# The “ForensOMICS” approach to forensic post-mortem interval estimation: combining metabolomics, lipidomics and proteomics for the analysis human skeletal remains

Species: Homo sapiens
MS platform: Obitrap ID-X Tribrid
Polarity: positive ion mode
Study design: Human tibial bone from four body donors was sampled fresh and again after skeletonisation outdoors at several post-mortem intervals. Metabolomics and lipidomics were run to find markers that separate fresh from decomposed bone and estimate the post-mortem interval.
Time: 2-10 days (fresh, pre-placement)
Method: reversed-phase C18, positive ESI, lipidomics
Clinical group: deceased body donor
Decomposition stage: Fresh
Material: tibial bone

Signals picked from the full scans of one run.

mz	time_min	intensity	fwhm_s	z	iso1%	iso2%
741.393	1.63	3.1e5	6	-	-	-
613.340	1.64	1.3e6	5	-	-	-
604.354	1.64	1.1e6	5	-	-	-
560.328	1.64	9.8e5	5	-	-	-
657.369	1.64	7.6e5	5	-	-	-
927.467	1.64	6.5e5	2	-	-	-
595.321	1.64	6.1e5	5	-	-	-
651.350	1.64	5.4e5	6	-	-	-
401.263	1.64	5.4e5	5	-	-	-
708.372	1.64	5.3e5	6	-	-	-
415.255	1.64	5.3e5	3	-	-	-
525.268	1.64	5.3e5	4	-	-	-
568.310	1.64	4.9e5	5	-	-	-
680.373	1.64	4.7e5	6	-	-	-
425.252	1.64	4.5e5	5	-	-	-
524.285	1.64	4.4e5	3	-	-	-
511.252	1.64	4.3e5	5	-	-	-
687.347	1.64	4.3e5	6	-	-	-
588.277	1.64	4.1e5	5	-	-	-
469.242	1.64	4.0e5	3	-	-	-
472.277	1.64	3.7e5	6	-	-	-
784.401	1.64	3.7e5	7	-	-	-
509.273	1.64	3.6e5	4	-	-	-
645.302	1.64	3.6e5	4	-	-	-
505.318	1.64	3.2e5	10	-	-	-
384.189	1.64	3.0e5	5	-	-	-
755.464	1.64	2.9e5	6	-	-	-
620.439	1.64	2.8e5	9	-	-	-
582.290	1.64	2.7e5	4	-	-	-
467.262	1.64	8.6e5	5	-	-	-
517.239	1.64	7.1e5	3	-	-	-
398.204	1.64	7.0e5	3	-	-	-
858.101	1.64	6.6e5	2	-	-	-
742.390	1.64	6.1e5	3	-	-	-
580.311	1.64	5.9e5	5	-	-	-
475.229	1.64	5.8e5	6	-	-	-
495.257	1.64	5.8e5	4	-	-	-
590.293	1.64	5.8e5	3	-	-	-
382.210	1.64	5.8e5	4	-	-	-
596.305	1.64	5.7e5	3	-	-	-
497.273	1.64	5.6e5	4	-	-	-
805.422	1.64	5.5e5	3	-	-	-
424.220	1.64	5.4e5	6	-	-	-
777.427	1.64	5.3e5	5	-	-	-
538.300	1.64	5.2e5	4	-	-	-
659.315	1.64	4.9e5	4	-	-	-
665.366	1.64	4.8e5	6	-	-	-
666.359	1.64	4.8e5	5	-	-	-
465.247	1.64	4.7e5	4	-	-	-
692.374	1.64	4.6e5	5	-	-	-
509.237	1.64	4.5e5	6	-	-	-
533.271	1.64	4.5e5	5	-	-	-
562.298	1.64	4.4e5	3	-	-	-
396.225	1.64	4.4e5	3	-	-	-
665.329	1.64	4.3e5	5	-	-	-
368.194	1.64	4.2e5	3	-	-	-
578.335	1.64	4.1e5	6	-	-	-
406.171	1.64	3.9e5	2	-	-	-
772.401	1.64	3.7e5	7	-	-	-
455.262	1.64	3.7e5	5	-	-	-
495.294	1.64	3.7e5	6	-	-	-
522.304	1.64	3.6e5	5	-	-	-
791.403	1.64	3.6e5	5	-	-	-
422.204	1.64	3.6e5	5	-	-	-
523.288	1.64	3.5e5	3	-	-	-
689.361	1.64	3.4e5	6	-	-	-
354.214	1.64	3.4e5	5	-	-	-
454.231	1.64	3.4e5	5	-	-	-
441.247	1.64	3.3e5	4	-	-	-
556.310	1.64	3.3e5	3	-	-	-
720.404	1.64	3.2e5	3	-	-	-
634.320	1.64	3.1e5	3	-	-	-
399.188	1.64	3.1e5	3	-	-	-
736.398	1.64	2.9e5	5	-	-	-
410.241	1.64	2.9e5	7	-	-	-
519.256	1.65	4.5e5	5	-	-	-
511.288	1.65	4.4e5	5	-	-	-
440.215	1.65	4.4e5	5	-	-	-
616.309	1.65	4.0e5	3	-	-	-
420.187	1.65	4.0e5	3	-	-	-
639.349	1.65	3.8e5	4	-	-	-
667.380	1.65	3.6e5	5	-	-	-
453.247	1.65	3.6e5	3	-	-	-
505.276	1.65	3.4e5	3	-	-	-
621.337	1.65	3.3e5	4	-	-	-
463.230	1.65	3.3e5	3	-	-	-
637.368	1.65	3.3e5	3	-	-	-
607.321	1.65	3.2e5	2	-	-	-
548.284	1.65	3.0e5	3	-	-	-
578.294	1.65	3.0e5	6	-	-	-
410.205	1.65	3.0e5	5	-	-	-
371.229	1.66	1.6e6	4	-	-	-
497.237	1.66	1.5e6	2	-	-	-
541.263	1.66	1.5e6	3	1	41	21
397.209	1.66	9.9e5	6	-	-	-
585.289	1.66	8.6e5	2	-	-	-
376.197	1.66	8.0e5	4	-	-	-
487.362	1.66	7.6e5	6	-	-	-
434.202	1.66	6.7e5	3	-	-	-
489.245	1.66	6.5e5	4	-	-	-
